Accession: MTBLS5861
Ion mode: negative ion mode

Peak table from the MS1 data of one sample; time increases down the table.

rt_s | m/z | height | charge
592 | 797.061 | 1.6e4 | 3
592 | 840.698 | 1.5e4 | -
592 | 869.561 | 1.4e4 | 1
592 | 726.520 | 1.4e4 | -
592 | 608.563 | 1.3e4 | -
592 | 996.641 | 1.3e4 | -
593 | 762.685 | 2.1e5 | 1
593 | 795.778 | 1.7e5 | 1
593 | 742.543 | 9.1e4 | 1
593 | 762.627 | 9.1e4 | 1
593 | 819.538 | 7.5e4 | 1
593 | 592.532 | 4.7e4 | 1
593 | 796.266 | 4.3e4 | 1
593 | 762.721 | 4.1e4 | 1
593 | 796.299 | 3.9e4 | 1
593 | 796.332 | 3.9e4 | 1
593 | 796.922 | 3.6e4 | 2
593 | 796.857 | 3.6e4 | 2
593 | 796.169 | 3.4e4 | -
593 | 797.685 | 3.4e4 | -
593 | 796.201 | 3.3e4 | -
593 | 796.233 | 3.3e4 | 1
593 | 796.990 | 3.2e4 | 1
593 | 796.884 | 2.8e4 | -
593 | 796.956 | 2.8e4 | 3
593 | 797.029 | 2.8e4 | 3
593 | 762.754 | 2.7e4 | 2
593 | 796.134 | 2.7e4 | 3
593 | 395.391 | 2.2e4 | -
593 | 796.037 | 2.2e4 | 3
593 | 763.359 | 1.9e4 | 3
593 | 763.229 | 1.8e4 | 2
593 | 398.410 | 1.8e4 | -
593 | 797.863 | 1.7e4 | -
593 | 763.196 | 1.5e4 | -
593 | 862.433 | 1.5e4 | 1
593 | 798.063 | 1.4e4 | -
593 | 797.962 | 1.4e4 | -
593 | 796.005 | 1.4e4 | -
593 | 798.133 | 1.2e4 | -
593 | 763.100 | 1.2e4 | -
593 | 724.577 | 1.1e4 | -
593 | 764.460 | 1.0e4 | -
595 | 529.573 | 2.1e5 | -
595 | 762.588 | 2.0e5 | 1
595 | 528.529 | 1.9e5 | -
595 | 818.594 | 1.2e5 | 1
595 | 529.601 | 1.2e5 | 1
595 | 529.680 | 1.1e5 | -
595 | 763.560 | 1.1e5 | -
595 | 529.630 | 8.7e4 | 1
595 | 588.550 | 7.3e4 | -
595 | 589.624 | 3.9e4 | -
595 | 945.516 | 3.7e4 | 2
595 | 529.709 | 3.6e4 | 2
595 | 589.656 | 2.8e4 | -
595 | 499.524 | 2.6e4 | -
595 | 481.514 | 2.4e4 | -
595 | 899.571 | 2.2e4 | -
595 | 797.133 | 2.1e4 | 3
595 | 266.249 | 2.0e4 | -
595 | 796.073 | 1.8e4 | 3
595 | 497.509 | 1.6e4 | -
595 | 878.711 | 1.5e4 | -
595 | 762.883 | 1.5e4 | 2
595 | 720.501 | 1.4e4 | -
595 | 575.544 | 1.4e4 | -
595 | 764.428 | 1.3e4 | -
595 | 763.941 | 1.3e4 | -
595 | 763.164 | 1.3e4 | -
595 | 572.543 | 1.1e4 | -
595 | 844.516 | 1.0e4 | -
595 | 775.601 | 1.0e4 | -
597 | 778.564 | 4.2e4 | 1
597 | 835.498 | 3.1e4 | 3
597 | 871.572 | 2.7e4 | -
597 | 704.528 | 2.5e4 | -
597 | 529.657 | 2.4e4 | -
597 | 762.945 | 1.8e4 | 2
598 | 838.601 | 9.7e4 | -
598 | 835.332 | 5.6e4 | 2
598 | 728.559 | 4.5e4 | 1
598 | 835.233 | 4.3e4 | 1
598 | 821.701 | 2.8e4 | -
598 | 312.854 | 2.5e4 | -
598 | 834.932 | 2.1e4 | 3
598 | 837.147 | 1.9e4 | -
600 | 834.869 | 1.8e5 | 1
600 | 793.567 | 6.5e4 | 1
600 | 835.154 | 5.9e4 | -
600 | 675.494 | 4.3e4 | 1
600 | 836.108 | 4.2e4 | 3
600 | 835.197 | 4.1e4 | 1
600 | 836.007 | 3.9e4 | 3
600 | 835.097 | 3.7e4 | 3
600 | 836.073 | 3.6e4 | 1
600 | 836.308 | 2.7e4 | 2
600 | 836.975 | 2.6e4 | -
600 | 837.393 | 2.5e4 | -
600 | 836.142 | 2.4e4 | 3
600 | 836.940 | 2.3e4 | 2
600 | 844.607 | 2.1e4 | 1
600 | 837.011 | 1.6e4 | 3
600 | 837.907 | 1.6e4 | -
602 | 821.596 | 1.5e5 | 1
602 | 699.501 | 1.0e5 | 1
602 | 821.631 | 9.2e4 | 1
602 | 821.731 | 7.4e4 | 1
602 | 714.512 | 6.7e4 | 1
602 | 821.669 | 6.7e4 | 1
602 | 835.468 | 5.5e4 | 2
602 | 835.399 | 5.2e4 | 2
602 | 837.705 | 4.6e4 | 1
602 | 836.737 | 4.4e4 | 2
602 | 835.036 | 2.8e4 | 3
602 | 861.942 | 2.6e4 | -
602 | 821.766 | 2.5e4 | 1
602 | 861.498 | 2.4e4 | 3
602 | 821.801 | 1.7e4 | 2
602 | 837.466 | 1.6e4 | -
602 | 822.494 | 1.5e4 | -
602 | 821.833 | 1.5e4 | 2
602 | 822.360 | 1.3e4 | 3
602 | 861.222 | 1.3e4 | -
602 | 822.393 | 1.2e4 | 3
602 | 860.954 | 1.1e4 | -
602 | 861.055 | 1.1e4 | 3
603 | 860.780 | 2.0e5 | 1
603 | 860.679 | 1.5e5 | 1
603 | 723.501 | 1.1e5 | 1
603 | 861.649 | 9.0e4 | 1
603 | 860.720 | 8.2e4 | 1
603 | 860.819 | 3.8e4 | 1
603 | 804.579 | 3.6e4 | -
603 | 761.545 | 3.4e4 | -
603 | 861.989 | 2.9e4 | -
603 | 811.624 | 2.5e4 | 1
603 | 861.893 | 2.1e4 | 2
603 | 861.460 | 2.1e4 | 3
603 | 861.427 | 1.9e4 | 3
603 | 860.992 | 1.6e4 | 3
603 | 861.185 | 1.5e4 | 3
603 | 862.220 | 1.3e4 | 2
603 | 1105.582 | 1.3e4 | -
603 | 824.663 | 1.2e4 | -
603 | 823.433 | 1.1e4 | -
603 | 922.634 | 1.0e4 | -
605 | 891.642 | 7.0e4 | -
605 | 852.745 | 2.9e4 | -
605 | 749.612 | 1.2e4 | -
606 | 847.566 | 2.0e5 | 1
606 | 852.640 | 1.0e5 | 1
606 | 852.675 | 7.1e4 | 1
606 | 852.714 | 5.9e4 | 1
606 | 852.778 | 3.2e4 | -
606 | 863.691 | 2.7e4 | -
606 | 852.813 | 2.0e4 | -
606 | 788.988 | 1.5e4 | -
608 | 750.541 | 1.6e5 | 1
608 | 788.792 | 1.3e5 | 1
608 | 913.586 | 1.3e5 | 1
608 | 788.828 | 4.1e4 | 1
608 | 789.278 | 4.0e4 | -
608 | 789.410 | 3.5e4 | 1
608 | 764.575 | 3.5e4 | -
608 | 789.245 | 3.0e4 | -
608 | 894.615 | 2.9e4 | 1
608 | 863.653 | 2.9e4 | -
608 | 764.605 | 2.8e4 | 1
608 | 790.473 | 2.6e4 | 2
608 | 789.181 | 2.5e4 | -
608 | 789.998 | 2.5e4 | 1
608 | 790.154 | 2.3e4 | -
608 | 764.641 | 2.2e4 | -
608 | 863.721 | 2.0e4 | -
608 | 790.032 | 1.9e4 | 3
608 | 789.965 | 1.8e4 | 3
608 | 790.234 | 1.5e4 | -
608 | 598.544 | 1.5e4 | -
608 | 790.870 | 1.2e4 | 3
608 | 791.663 | 1.2e4 | -
608 | 790.936 | 1.0e4 | -
610 | 788.665 | 2.0e5 | -
610 | 624.506 | 1.8e5 | 1
610 | 888.476 | 7.7e4 | 1
610 | 790.605 | 5.4e4 | -
610 | 789.311 | 3.4e4 | 1
610 | 789.111 | 3.2e4 | 3
610 | 789.932 | 3.0e4 | 2
610 | 789.343 | 2.9e4 | 1
610 | 789.866 | 2.9e4 | 2
610 | 789.374 | 2.8e4 | -
610 | 789.896 | 2.7e4 | 1
610 | 789.212 | 2.7e4 | -
610 | 789.147 | 2.5e4 | 3
610 | 386.275 | 2.4e4 | -
610 | 284.268 | 2.3e4 | -
610 | 419.258 | 2.2e4 | -
610 | 789.050 | 2.2e4 | -
610 | 839.413 | 2.0e4 | -
610 | 790.066 | 2.0e4 | 3
610 | 878.690 | 1.8e4 | -
610 | 790.196 | 1.7e4 | 1
610 | 887.210 | 1.7e4 | -
610 | 271.211 | 1.6e4 | -
610 | 791.068 | 1.5e4 | -
610 | 358.243 | 1.5e4 | -
610 | 256.237 | 1.3e4 | -
610 | 368.264 | 1.1e4 | -
610 | 789.018 | 1.1e4 | -
610 | 791.102 | 1.1e4 | -
611 | 886.737 | 1.1e5 | 1
611 | 886.837 | 9.1e4 | 1
611 | 843.597 | 4.7e4 | -
611 | 887.526 | 2.9e4 | 1
611 | 887.386 | 2.9e4 | 1
611 | 887.910 | 2.8e4 | 1
611 | 887.457 | 2.3e4 | -
611 | 887.976 | 2.3e4 | 1
611 | 888.014 | 2.3e4 | 1
611 | 769.560 | 2.1e4 | -
611 | 888.081 | 2.0e4 | -
611 | 888.049 | 2.0e4 | -
611 | 887.946 | 1.9e4 | 1
611 | 888.117 | 1.9e4 | 1
611 | 888.149 | 1.9e4 | -
611 | 887.013 | 1.8e4 | 3
611 | 887.143 | 1.7e4 | 3
611 | 865.454 | 1.7e4 | 3
611 | 888.254 | 1.6e4 | -
611 | 888.430 | 1.6e4 | 3
611 | 888.219 | 1.6e4 | 1
611 | 787.558 | 1.5e4 | -
611 | 888.187 | 1.5e4 | -
611 | 299.242 | 1.5e4 | -
611 | 888.360 | 1.5e4 | -
611 | 788.890 | 1.5e4 | -
611 | 888.292 | 1.5e4 | 1
611 | 523.454 | 1.5e4 | -
611 | 888.322 | 1.3e4 | -
611 | 887.111 | 1.2e4 | -
611 | 864.986 | 1.0e4 | 2
613 | 709.555 | 6.3e4 | 1
613 | 865.644 | 5.6e4 | -
613 | 839.992 | 3.2e4 | 1
613 | 865.746 | 2.9e4 | -
613 | 839.244 | 2.5e4 | 2
613 | 864.814 | 2.4e4 | 1
613 | 839.175 | 2.3e4 | -
613 | 864.849 | 1.6e4 | 2
613 | 865.938 | 1.5e4 | -
613 | 864.882 | 1.5e4 | 2
613 | 840.640 | 1.5e4 | -
613 | 840.782 | 1.5e4 | -
613 | 887.079 | 1.3e4 | 3
613 | 864.919 | 1.1e4 | -
613 | 866.045 | 1.0e4 | -
615 | 837.794 | 1.9e5 | 1
615 | 836.645 | 8.1e4 | -
615 | 837.831 | 7.1e4 | 2
615 | 836.679 | 5.9e4 | -
615 | 836.716 | 5.5e4 | -
615 | 839.700 | 4.4e4 | -
615 | 838.838 | 4.0e4 | 2
615 | 838.296 | 3.9e4 | 2
615 | 838.940 | 3.8e4 | 2
615 | 838.873 | 3.7e4 | 1
615 | 838.904 | 3.4e4 | 1
615 | 838.125 | 3.2e4 | 3
615 | 839.039 | 3.2e4 | 1
615 | 839.005 | 3.1e4 | 3
615 | 838.161 | 3.0e4 | -
615 | 838.973 | 3.0e4 | 3
615 | 839.839 | 2.9e4 | -
615 | 839.075 | 2.8e4 | 1
615 | 839.208 | 2.7e4 | 1
615 | 838.060 | 2.5e4 | 3
615 | 839.276 | 2.5e4 | 2
615 | 839.944 | 2.3e4 | -
615 | 837.997 | 2.2e4 | 3
615 | 840.676 | 2.0e4 | -
615 | 838.027 | 2.0e4 | 3
615 | 838.095 | 1.9e4 | -
615 | 840.461 | 1.7e4 | -
615 | 840.361 | 1.6e4 | 2
615 | 840.820 | 1.5e4 | -
615 | 840.714 | 1.4e4 | -
615 | 840.400 | 1.4e4 | -
615 | 825.577 | 1.3e4 | -
616 | 863.611 | 2.1e5 | -
616 | 777.557 | 5.7e4 | -
616 | 896.619 | 2.5e4 | 1
616 | 837.416 | 1.7e4 | -
616 | 657.490 | 1.7e4 | -
616 | 789.086 | 1.1e4 | -
618 | 805.584 | 2.0e5 | 1
618 | 789.667 | 1.0e5 | 1
618 | 809.550 | 9.2e4 | 1
618 | 672.501 | 6.4e4 | -
618 | 846.443 | 5.7e4 | 1
618 | 902.577 | 3.1e4 | -
618 | 790.278 | 1.2e4 | -
618 | 791.733 | 1.1e4 | -
618 | 791.509 | 1.0e4 | -
620 | 862.566 | 1.5e5 | -
620 | 889.585 | 1.1e5 | -
620 | 644.506 | 2.5e4 | 1
620 | 158.975 | 1.6e4 | -
621 | 776.532 | 2.1e5 | 1
621 | 746.754 | 2.0e5 | 1
621 | 747.597 | 1.8e5 | -
621 | 746.789 | 6.9e4 | 2
621 | 778.560 | 6.7e4 | 1
621 | 789.698 | 6.6e4 | 1
621 | 747.320 | 4.6e4 | 2
621 | 747.354 | 4.4e4 | 2
621 | 747.258 | 4.3e4 | 2
621 | 327.234 | 4.2e4 | 1
621 | 747.415 | 4.1e4 | 1
621 | 747.194 | 3.8e4 | 1
621 | 747.382 | 3.6e4 | 2
621 | 747.132 | 3.6e4 | 1
621 | 747.962 | 3.4e4 | 3
621 | 747.448 | 3.4e4 | 1
621 | 436.285 | 3.3e4 | -
621 | 747.066 | 2.9e4 | 1
621 | 747.928 | 2.8e4 | 3
621 | 748.672 | 2.8e4 | -
621 | 747.004 | 2.7e4 | -
621 | 748.027 | 2.5e4 | 3
621 | 747.038 | 2.5e4 | -
621 | 748.384 | 2.4e4 | -
621 | 748.227 | 2.4e4 | -
621 | 718.683 | 2.3e4 | -
621 | 748.158 | 2.1e4 | -
621 | 748.900 | 2.0e4 | -
621 | 748.965 | 1.9e4 | -
621 | 748.834 | 1.8e4 | -
621 | 748.097 | 1.8e4 | -
621 | 748.800 | 1.8e4 | -
621 | 794.073 | 1.6e4 | 3
621 | 748.868 | 1.6e4 | -
621 | 748.932 | 1.6e4 | -
621 | 749.029 | 1.5e4 | -
621 | 746.974 | 1.5e4 | -
621 | 748.996 | 1.4e4 | -
621 | 418.274 | 1.4e4 | -
623 | 792.756 | 1.8e5 | 1
623 | 792.659 | 1.5e5 | 1
623 | 742.701 | 1.4e5 | 1
623 | 742.792 | 1.3e5 | 1
623 | 793.631 | 7.9e4 | 1
623 | 536.507 | 5.8e4 | 1
623 | 742.826 | 4.7e4 | 2
623 | 741.531 | 4.6e4 | -
623 | 792.793 | 3.9e4 | 1
623 | 793.731 | 3.2e4 | -
623 | 743.484 | 2.8e4 | 2
623 | 743.359 | 2.8e4 | 2
623 | 743.423 | 2.7e4 | 2
623 | 733.508 | 2.7e4 | 1
623 | 730.543 | 2.6e4 | 1
623 | 792.827 | 2.6e4 | 1
623 | 596.529 | 2.5e4 | 1
623 | 743.451 | 2.2e4 | 2
623 | 658.520 | 2.2e4 | 1
623 | 747.996 | 2.1e4 | 3
623 | 793.407 | 2.1e4 | 2
623 | 793.444 | 2.1e4 | 1
623 | 793.311 | 2.0e4 | -
623 | 742.953 | 2.0e4 | 3
623 | 793.864 | 2.0e4 | 2
623 | 743.168 | 2.0e4 | -
623 | 793.377 | 1.9e4 | 1
623 | 718.745 | 1.9e4 | -
623 | 742.892 | 1.9e4 | 3
623 | 793.968 | 1.9e4 | 2
623 | 793.279 | 1.8e4 | 1
623 | 793.214 | 1.7e4 | -
623 | 793.245 | 1.6e4 | -
623 | 715.782 | 1.5e4 | -
623 | 743.014 | 1.5e4 | 2
623 | 744.296 | 1.5e4 | -
623 | 794.507 | 1.5e4 | -
623 | 744.091 | 1.4e4 | 3
623 | 718.777 | 1.4e4 | -
623 | 793.144 | 1.4e4 | 3
623 | 793.180 | 1.4e4 | 3
623 | 793.930 | 1.3e4 | -
623 | 793.021 | 1.3e4 | -
623 | 793.083 | 1.3e4 | -
623 | 794.034 | 1.2e4 | 3
623 | 775.608 | 1.2e4 | -
623 | 743.044 | 1.2e4 | -
623 | 715.813 | 1.1e4 | -
623 | 718.807 | 1.1e4 | 2
623 | 746.383 | 1.1e4 | -
625 | 802.609 | 1.4e5 | 1
625 | 743.389 | 3.0e4 | 2
625 | 773.681 | 2.9e4 | 1
